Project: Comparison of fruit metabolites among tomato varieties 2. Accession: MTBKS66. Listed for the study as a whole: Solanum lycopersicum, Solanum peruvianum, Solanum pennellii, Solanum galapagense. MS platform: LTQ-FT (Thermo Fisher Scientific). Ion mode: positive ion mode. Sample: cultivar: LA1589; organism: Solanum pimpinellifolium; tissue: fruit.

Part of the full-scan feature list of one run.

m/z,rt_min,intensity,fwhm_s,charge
469.354,14.84,2.0e4,100,-
143.118,14.84,1.1e4,20,-
308.001,14.84,1.1e4,47,-
142.098,14.87,3.2e4,13,-
248.186,14.87,2.5e4,6,-
818.411,14.87,1.7e4,43,-
298.186,14.87,1.6e4,11,-
198.185,14.87,1.0e4,14,-
343.106,14.90,4.7e4,7,-
611.287,14.90,2.6e4,141,-
363.092,14.90,1.6e4,7,-
195.088,14.90,1.3e4,18,-
446.148,14.93,4.8e4,7,-
610.273,14.93,2.4e4,135,-
324.207,14.93,1.2e4,64,-
810.876,14.93,9.9e3,39,-
412.120,14.96,6.0e4,7,-
325.186,14.96,3.6e4,7,-
811.436,14.96,6.8e3,16,-
336.165,14.99,2.3e4,7,-
1124.683,14.99,5.8e3,11,-
207.159,15.02,1.3e4,20,-
380.033,15.05,8.6e4,9,1
142.098,15.05,3.9e4,18,-
631.198,15.05,3.4e4,7,-
309.998,15.05,1.0e4,36,-
1119.725,15.05,9.6e3,46,-
249.206,15.08,3.1e4,32,-
810.397,15.08,2.8e4,27,-
229.155,15.08,1.8e4,11,-
173.128,15.08,1.4e4,22,-
718.214,15.11,3.0e4,18,-
187.144,15.11,2.3e4,9,-
195.088,15.11,1.4e4,12,-
379.038,15.17,4.9e4,29,-
142.098,15.17,3.6e4,19,-
198.185,15.17,1.3e4,9,-
540.603,15.17,8.8e3,18,-
377.041,15.20,4.9e4,40,-
384.169,15.20,2.5e4,7,-
261.144,15.20,1.7e4,9,-
143.118,15.23,1.4e4,24,-
224.186,15.23,1.0e4,52,-
236.184,15.26,4.0e4,28,-
266.233,15.28,2.8e4,15,-
459.156,15.28,2.7e4,6,-
431.158,15.28,1.9e4,10,-
239.212,15.28,1.1e4,80,-
472.138,15.31,7.1e4,10,1
187.144,15.31,2.8e4,8,-
660.250,15.31,2.2e4,6,-
472.133,15.31,1.3e4,8,-
142.098,15.34,3.6e4,8,-
381.035,15.34,1.5e4,6,-
396.160,15.34,1.3e4,5,-
609.241,15.34,4.7e3,15,-
249.206,15.36,3.1e4,8,-
810.883,15.36,1.1e4,24,-
718.186,15.39,3.7e4,8,-
812.417,15.39,9.8e3,29,-
142.098,15.42,4.3e4,7,-
810.432,15.42,1.5e4,84,-
612.208,15.42,1.0e4,34,-
456.153,15.45,4.3e4,8,-
388.106,15.45,2.4e4,7,-
550.159,15.48,2.1e4,18,-
518.180,15.50,7.0e4,7,-
284.207,15.53,4.4e4,9,-
811.918,15.53,2.7e4,89,-
229.155,15.53,2.4e4,9,-
256.175,15.53,2.2e4,7,-
143.118,15.53,1.1e4,55,-
207.113,15.53,7.4e3,41,-
595.213,15.56,3.2e4,5,-
612.249,15.56,3.0e4,7,-
308.001,15.56,1.2e4,45,-
1139.651,15.56,8.5e3,15,-
173.128,15.56,7.2e3,7,-
609.270,15.59,6.5e4,184,-
377.041,15.59,5.1e4,12,-
142.097,15.59,4.1e4,19,-
171.076,15.62,9.8e3,12,-
250.209,15.62,6.5e3,7,-
613.176,15.65,3.2e4,7,-
195.088,15.65,1.8e4,35,-
266.066,15.65,1.1e4,7,-
283.092,15.65,1.1e4,10,-
380.119,15.68,3.0e4,7,-
1118.722,15.68,1.7e4,58,-
1123.677,15.68,1.1e4,19,-
266.233,15.71,2.7e4,36,-
249.206,15.73,2.9e4,20,-
378.039,15.73,1.9e4,5,-
391.284,15.73,9.2e3,44,-
1139.652,15.73,8.5e3,19,-
396.186,15.76,3.4e4,7,-
292.121,15.76,2.1e4,7,-
1119.725,15.76,1.2e4,48,-
298.097,15.79,8.5e4,7,-
326.123,15.79,2.4e4,8,-
